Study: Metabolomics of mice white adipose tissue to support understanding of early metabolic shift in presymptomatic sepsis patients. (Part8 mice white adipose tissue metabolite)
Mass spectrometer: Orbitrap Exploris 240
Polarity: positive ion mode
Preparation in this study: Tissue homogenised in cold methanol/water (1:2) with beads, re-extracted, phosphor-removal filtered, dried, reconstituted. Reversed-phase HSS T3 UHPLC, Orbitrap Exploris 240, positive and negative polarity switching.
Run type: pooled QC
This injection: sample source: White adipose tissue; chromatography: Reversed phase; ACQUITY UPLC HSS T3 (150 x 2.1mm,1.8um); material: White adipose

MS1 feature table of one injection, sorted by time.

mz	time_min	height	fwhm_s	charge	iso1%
313.310	12.34	7.3e4	7	-	-
517.778	12.35	7.8e4	35	-	-
98.079	12.36	7.6e4	26	-	-
246.862	12.37	7.3e4	20	-	-
272.258	12.37	7.1e4	9	-	-
297.242	12.37	7.0e4	12	-	-
479.371	12.38	3.4e5	36	-	-
482.405	12.38	2.8e5	7	1	29
598.452	12.38	2.3e5	8	1	41
503.887	12.38	1.9e5	17	2	70
249.206	12.38	8.2e4	145	-	-
477.301	12.39	1.1e5	57	-	-
438.379	12.41	2.9e5	7	-	-
439.378	12.41	2.2e5	26	-	-
385.379	12.41	2.2e5	7	-	-
306.300	12.42	1.1e5	4	-	-
489.314	12.42	8.2e4	26	-	-
131.070	12.42	7.5e4	18	-	-
369.240	12.42	7.1e4	4	-	-
289.274	12.43	2.9e5	12	-	-
394.353	12.43	2.2e5	7	-	-
427.303	12.43	1.7e5	11	-	-
87.084	12.43	1.7e5	6	-	-
136.990	12.43	8.4e4	24	-	-
87.084	12.44	1.7e5	3	-	-
507.793	12.44	7.6e4	43	-	-
521.773	12.44	7.0e4	11	-	-
554.428	12.45	2.1e5	9	1	39
377.326	12.45	1.1e5	8	-	-
565.855	12.45	7.9e4	32	-	-
601.374	12.46	7.5e4	6	-	-
350.327	12.47	1.6e5	9	-	-
305.248	12.47	7.0e4	4	-	-
333.300	12.48	2.5e5	11	-	-
348.275	12.48	2.2e5	6	-	-
96.044	12.48	7.1e4	24	-	-
230.890	12.49	7.2e4	15	-	-
434.852	12.52	7.2e4	14	-	-
472.780	12.53	9.7e4	26	-	-
297.082	12.53	8.9e4	5	-	-
183.138	12.54	8.2e4	120	-	-
481.817	12.55	9.6e4	11	-	-
287.269	12.55	7.6e4	5	-	-
430.389	12.55	7.1e4	4	-	-
196.126	12.55	7.1e4	7	-	-
197.117	12.56	7.3e4	38	-	-
503.799	12.56	7.1e4	7	-	-
587.868	12.56	7.0e4	7	-	-
760.579	12.57	8.6e4	10	-	-
700.262	12.57	7.1e4	9	-	-
143.070	12.58	8.5e4	84	-	-
466.374	12.60	1.4e5	7	-	-
200.165	12.60	8.2e4	12	-	-
199.133	12.60	7.1e4	32	-	-
716.552	12.61	1.3e5	12	-	-
229.143	12.61	7.3e4	21	-	-
73.969	12.62	7.0e4	10	-	-
546.488	12.64	9.0e4	28	-	-
672.525	12.66	2.4e5	12	1	37
135.102	12.67	7.3e4	8	-	-
272.258	12.70	7.7e4	16	-	-
113.096	12.70	7.1e4	54	-	-
296.899	12.71	7.1e4	43	-	-
628.499	12.72	3.1e5	12	1	36
127.112	12.73	8.4e4	70	-	-
131.070	12.73	7.2e4	9	-	-
631.392	12.76	7.0e4	14	-	-
88.022	12.77	7.3e4	24	-	-
584.473	12.78	3.9e5	12	1	40
495.224	12.79	8.2e4	92	-	-
139.075	12.79	8.0e4	91	-	-
285.221	12.81	1.2e5	7	-	-
300.290	12.81	7.6e4	5	-	-
540.447	12.82	3.7e5	14	1	36
579.361	12.82	7.7e4	12	-	-
193.159	12.82	7.1e4	16	-	-
103.075	12.82	7.0e4	46	-	-
290.926	12.83	9.0e4	238	-	-
326.147	12.83	7.2e4	43	-	-
445.120	12.85	1.2e5	7	-	-
497.424	12.85	1.2e5	14	-	-
337.272	12.85	7.4e4	16	-	-
614.484	12.85	7.3e4	11	-	-
494.173	12.86	1.2e5	5	-	-
213.185	12.86	7.7e4	43	-	-
285.206	12.88	7.1e4	5	-	-
496.421	12.89	4.6e5	13	-	-
716.552	12.89	8.0e4	4	-	-
135.102	12.89	7.2e4	15	-	-
148.097	12.89	7.1e4	14	-	-
183.174	12.90	7.1e4	30	-	-
193.143	12.91	8.8e4	62	-	-
112.039	12.91	8.6e4	111	-	-
521.829	12.91	8.2e4	41	-	-
397.272	12.91	7.4e4	9	-	-
507.793	12.91	7.1e4	12	-	-
477.301	12.92	8.3e4	18	-	-
538.519	12.92	8.0e4	7	-	-
163.075	12.92	7.4e4	49	-	-
313.310	12.92	7.3e4	5	-	-
225.185	12.92	7.0e4	5	-	-
452.395	12.93	3.0e5	13	1	28
467.875	12.93	8.9e4	213	-	-
244.191	12.93	8.8e4	78	-	-
113.096	12.93	7.6e4	22	-	-
304.261	12.94	2.6e5	7	-	-
243.195	12.94	8.0e4	141	-	-
408.368	12.95	1.5e5	12	-	-
672.526	12.95	1.2e5	7	-	-
565.854	12.95	9.7e4	13	-	-
469.329	12.95	7.0e4	28	-	-
543.842	12.96	9.1e4	32	-	-
85.101	12.97	7.5e4	122	-	-
230.890	12.97	7.1e4	9	-	-
213.160	12.99	7.3e4	116	-	-
137.096	13.00	8.7e4	37	-	-
380.337	13.00	7.1e4	22	-	-
144.102	13.00	7.1e4	14	-	-
374.307	13.01	2.1e5	7	-	-
96.044	13.01	7.4e4	64	-	-
683.543	13.02	2.9e5	5	1	35
379.263	13.02	1.3e5	5	-	-
393.279	13.02	1.2e5	7	-	-
388.323	13.02	1.0e5	6	-	-
257.248	13.02	9.6e4	11	-	-
357.280	13.02	9.1e4	5	-	-
362.326	13.03	3.8e5	6	-	-
239.237	13.03	2.8e5	6	-	-
97.101	13.03	1.0e5	14	-	-
601.374	13.03	8.1e4	22	-	-
150.112	13.03	8.0e4	21	-	-
684.203	13.03	7.8e4	32	-	-
174.962	13.04	8.5e4	82	-	-
152.969	13.04	8.5e4	11	-	-
585.477	13.05	9.0e4	5	-	-
272.258	13.05	8.7e4	8	-	-
439.203	13.06	8.4e4	4	-	-
270.279	13.07	1.3e5	8	-	-
323.916	13.07	7.6e4	57	-	-
570.458	13.08	8.6e4	28	-	-
535.335	13.09	9.9e4	44	-	-
193.970	13.09	8.0e4	144	-	-
540.447	13.11	2.3e5	7	1	32
93.070	13.11	8.1e4	34	-	-
106.086	13.11	7.9e4	15	-	-
230.890	13.11	7.8e4	4	-	-
716.552	13.12	9.1e4	7	-	-
557.348	13.14	8.9e4	99	-	-
507.793	13.14	7.1e4	38	-	-
365.303	13.15	7.4e4	93	-	-
359.243	13.15	7.0e4	9	-	-
672.526	13.17	1.4e5	9	-	-
291.195	13.18	7.8e4	45	-	-
445.289	13.19	8.7e4	11	-	-
452.395	13.22	2.2e5	7	-	-
177.956	13.22	8.1e4	5	-	-
296.899	13.22	7.5e4	67	-	-
331.889	13.22	7.2e4	20	-	-
513.322	13.23	1.0e5	87	-	-
628.499	13.24	1.8e5	11	1	38
127.112	13.25	7.8e4	55	-	-
522.597	13.25	7.2e4	14	-	-
103.075	13.27	8.2e4	34	-	-
517.778	13.27	7.0e4	28	-	-
127.075	13.28	7.7e4	7	-	-
119.086	13.28	7.2e4	14	-	-
380.301	13.28	7.0e4	17	-	-
593.442	13.28	7.0e4	4	-	-
584.473	13.29	2.4e5	11	1	38
152.969	13.29	7.1e4	9	-	-
656.495	13.30	7.4e4	11	-	-
469.296	13.31	7.0e4	7	-	-
540.447	13.33	2.6e5	11	1	36
144.983	13.33	7.7e4	39	-	-
579.361	13.33	7.5e4	24	-	-
287.269	13.34	7.8e4	75	-	-
183.174	13.34	7.0e4	63	-	-
533.340	13.35	8.7e4	8	-	-
70.073	13.35	7.7e4	41	-	-
114.066	13.35	7.0e4	20	-	-
190.988	13.36	8.4e4	36	-	-
511.327	13.36	8.0e4	11	-	-
199.133	13.36	7.8e4	11	-	-
246.862	13.37	7.8e4	53	-	-
89.085	13.39	8.7e4	99	-	-
347.125	13.39	7.6e4	30	-	-
496.421	13.40	3.1e5	10	1	31
612.468	13.40	1.1e5	13	-	-
415.211	13.40	8.4e4	122	-	-
343.296	13.40	8.0e4	13	-	-
565.855	13.40	7.7e4	15	-	-
452.395	13.42	2.1e5	11	1	36
549.507	13.42	7.1e4	9	-	-
287.149	13.45	9.1e4	160	-	-
315.134	13.47	7.0e4	27	-	-
137.096	13.49	8.1e4	55	-	-
568.442	13.50	1.3e5	14	-	-
408.368	13.50	1.0e5	23	-	-
469.296	13.51	7.9e4	14	-	-
114.066	13.51	7.7e4	9	-	-
